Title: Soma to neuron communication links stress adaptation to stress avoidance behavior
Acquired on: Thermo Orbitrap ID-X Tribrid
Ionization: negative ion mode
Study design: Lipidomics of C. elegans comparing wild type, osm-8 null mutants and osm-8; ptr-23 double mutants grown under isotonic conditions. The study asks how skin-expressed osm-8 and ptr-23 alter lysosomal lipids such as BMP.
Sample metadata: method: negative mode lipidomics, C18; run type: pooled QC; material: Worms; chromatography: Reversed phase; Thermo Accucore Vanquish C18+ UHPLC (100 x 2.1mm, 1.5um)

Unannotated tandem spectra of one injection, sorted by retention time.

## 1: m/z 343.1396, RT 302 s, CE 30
55.8682 18
59.0138 100
59.8707 20
85.2052 22
126.4919 19
245.4563 19
343.1387 21

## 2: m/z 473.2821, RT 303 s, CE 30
59.0138 38
87.0088 16
172.8648 11
221.0219 8
473.2826 100

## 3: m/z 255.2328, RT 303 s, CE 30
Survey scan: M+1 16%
255.1611 1
255.2011 4
255.2328 100
255.2870 1
255.3034 1

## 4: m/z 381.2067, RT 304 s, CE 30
126.0757 7
189.0193 7
204.0178 7
381.2076 100

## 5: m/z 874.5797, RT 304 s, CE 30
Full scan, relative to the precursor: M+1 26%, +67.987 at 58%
94.0874 22
195.2377 27
279.2342 26
280.2359 32
281.2484 100
311.2224 83
337.9975 22
507.6200 23
780.1622 22
800.5400 83

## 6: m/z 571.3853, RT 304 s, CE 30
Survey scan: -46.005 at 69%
64.9542 91
130.9756 80
161.1390 78
418.0399 100

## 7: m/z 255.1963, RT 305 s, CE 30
255.1996 4
255.2327 100

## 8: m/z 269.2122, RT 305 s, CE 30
72.9927 11
269.2126 100

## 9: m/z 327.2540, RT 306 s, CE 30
59.0139 55
68.9041 18
327.2565 100

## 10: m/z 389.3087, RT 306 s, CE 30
59.0138 100
87.0088 10
229.1071 5
237.0508 6

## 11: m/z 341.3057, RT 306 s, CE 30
59.0138 26
87.0092 17
165.0884 14
341.3084 100

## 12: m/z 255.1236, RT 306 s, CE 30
255.1611 1
255.1997 4
255.2326 100

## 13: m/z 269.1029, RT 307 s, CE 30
264.7370 100

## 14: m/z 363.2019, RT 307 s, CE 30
59.0139 88
76.0156 21
115.9266 28
117.9279 22
154.8241 24
281.2490 100
304.7464 28

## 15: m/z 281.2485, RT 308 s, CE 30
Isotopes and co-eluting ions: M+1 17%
281.2487 100
281.3307 1

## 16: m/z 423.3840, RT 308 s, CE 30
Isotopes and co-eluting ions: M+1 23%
54.2517 4
69.3947 3
92.3332 4
306.7181 4
423.3852 100

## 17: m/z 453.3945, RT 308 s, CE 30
52.0098 14
87.0088 11
170.0766 11
271.2304 12
453.3980 100

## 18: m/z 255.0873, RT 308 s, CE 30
255.1239 1
255.1608 1
255.1998 5
255.2327 100

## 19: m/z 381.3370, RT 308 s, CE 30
74.9767 10
155.0530 11
217.0035 23
381.3400 100

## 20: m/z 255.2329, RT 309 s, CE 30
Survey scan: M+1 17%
255.1611 1
255.2002 4
255.2328 100
255.2870 1
255.3032 1

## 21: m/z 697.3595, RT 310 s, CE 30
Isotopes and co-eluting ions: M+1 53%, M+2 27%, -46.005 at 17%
110.9352 3
110.9465 3
157.0653 2
159.0846 100
299.1101 3

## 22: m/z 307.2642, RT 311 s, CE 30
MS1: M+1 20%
307.1707 1
307.1910 1
307.2641 100
307.3571 1

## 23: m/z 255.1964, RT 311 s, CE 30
255.1625 1
255.1994 5
255.2328 100

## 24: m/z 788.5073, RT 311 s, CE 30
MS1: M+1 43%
137.0581 31
209.1190 57
281.2484 100
295.0583 32
310.3059 33
394.3135 41

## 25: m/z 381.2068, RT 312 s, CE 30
58.0578 12
58.0741 13
80.0583 12
191.2151 12
217.0046 19
303.8361 12
315.9501 14
381.2072 100

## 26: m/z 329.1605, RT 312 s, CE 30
59.0139 97
87.0088 59
143.0713 35
263.8951 23
329.1629 100

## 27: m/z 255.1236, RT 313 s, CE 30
255.1613 1
255.1991 5
255.2327 100

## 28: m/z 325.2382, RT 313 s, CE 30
89.8814 39
90.9242 47
148.0235 43
281.2110 68
325.2361 100

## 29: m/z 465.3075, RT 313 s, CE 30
59.0139 100
61.9887 29
77.9122 29
330.9572 26
380.9219 36
383.3538 86
404.3979 27
437.3069 28
451.6766 29

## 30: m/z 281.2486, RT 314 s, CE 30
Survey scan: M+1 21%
281.1691 1
281.1842 1
281.2485 100
281.3306 1

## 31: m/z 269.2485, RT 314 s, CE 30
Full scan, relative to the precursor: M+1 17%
52.9271 1
269.2484 100

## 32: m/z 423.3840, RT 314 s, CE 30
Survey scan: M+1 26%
51.1867 4
61.8661 4
66.8628 4
81.5421 5
86.0178 4
162.2571 4
263.2437 4
423.3857 100

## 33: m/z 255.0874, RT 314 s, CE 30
87.0086 100

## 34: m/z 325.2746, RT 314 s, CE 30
67.0473 18
190.1117 16
281.2120 24
281.2862 54
325.2775 100

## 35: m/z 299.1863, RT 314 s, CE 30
59.0138 82
87.0085 32
217.0029 100
299.1896 75

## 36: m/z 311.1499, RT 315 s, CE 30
255.3048 100

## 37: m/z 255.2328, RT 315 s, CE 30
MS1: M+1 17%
255.1611 1
255.1991 5
255.2327 100
255.2870 1
255.3031 1

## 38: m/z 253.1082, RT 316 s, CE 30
71.4902 15
209.1551 100

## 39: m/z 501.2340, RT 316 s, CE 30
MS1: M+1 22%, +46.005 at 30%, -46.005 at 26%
59.0138 34
61.9883 16
96.0924 13
246.2726 13
501.2347 100

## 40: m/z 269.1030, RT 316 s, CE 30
269.1724 1
269.2213 3
269.2485 100
269.3242 1

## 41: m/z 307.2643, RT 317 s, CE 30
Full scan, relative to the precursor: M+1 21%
59.0138 1
307.2642 100

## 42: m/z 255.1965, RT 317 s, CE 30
255.0865 1
255.1608 1
255.1989 6
255.2328 100
255.2591 2

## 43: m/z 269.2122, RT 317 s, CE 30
269.1722 1
269.2484 100
269.3093 1
269.3241 1

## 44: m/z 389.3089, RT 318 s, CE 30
59.0138 100
76.0058 5
87.0092 5
373.9412 5

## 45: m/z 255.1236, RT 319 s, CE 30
87.0083 91
255.1224 100

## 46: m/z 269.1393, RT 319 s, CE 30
269.1724 1
269.2485 100
269.3094 1
269.3247 1

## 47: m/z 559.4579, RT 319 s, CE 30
64.9477 100
89.0979 79
113.0614 98
113.1245 80
118.0923 93

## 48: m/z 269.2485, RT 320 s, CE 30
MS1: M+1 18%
269.1723 1
269.2486 100
269.3095 1
269.3242 1

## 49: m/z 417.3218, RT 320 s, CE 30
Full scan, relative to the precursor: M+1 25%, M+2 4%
59.0139 100

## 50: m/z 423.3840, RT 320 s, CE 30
52.2971 9
59.2522 8
61.5642 8
64.0495 9
71.5278 10
76.2941 8
83.3045 8
83.3463 8
116.8049 8
122.3640 9
185.3192 9
423.3856 100

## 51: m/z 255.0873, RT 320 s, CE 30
255.1238 1
255.1986 6
255.2327 100

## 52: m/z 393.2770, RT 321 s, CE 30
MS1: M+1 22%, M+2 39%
59.0141 100
61.9883 78
108.1106 71
227.1572 81

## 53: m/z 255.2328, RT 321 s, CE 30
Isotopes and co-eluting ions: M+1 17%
87.0085 1
255.2327 100

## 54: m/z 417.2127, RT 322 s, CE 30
59.0139 100

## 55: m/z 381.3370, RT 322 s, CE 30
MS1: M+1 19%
83.0040 59
85.9654 58
147.0481 61
196.8737 57
217.0048 100
364.3830 60

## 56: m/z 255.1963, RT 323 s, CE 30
173.0459 9
255.1985 100

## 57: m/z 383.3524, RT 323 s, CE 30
51.0135 20
59.0138 44
87.0088 22
355.8344 19
383.3555 100

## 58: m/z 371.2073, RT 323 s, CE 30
59.0139 100
68.9348 32
72.9555 30
87.0088 42
145.8826 32
371.2100 55

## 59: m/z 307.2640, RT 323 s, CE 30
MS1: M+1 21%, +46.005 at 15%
72.0038 9
89.0674 8
169.0771 9
220.9030 9
296.8083 10
307.2655 100

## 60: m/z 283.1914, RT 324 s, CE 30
201.0262 100

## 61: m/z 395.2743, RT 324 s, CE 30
52.0508 80
57.0346 100
304.7083 86

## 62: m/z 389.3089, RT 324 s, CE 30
59.0138 100
97.0657 6
176.1202 5
293.0441 5

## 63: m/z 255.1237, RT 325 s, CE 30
87.0085 100
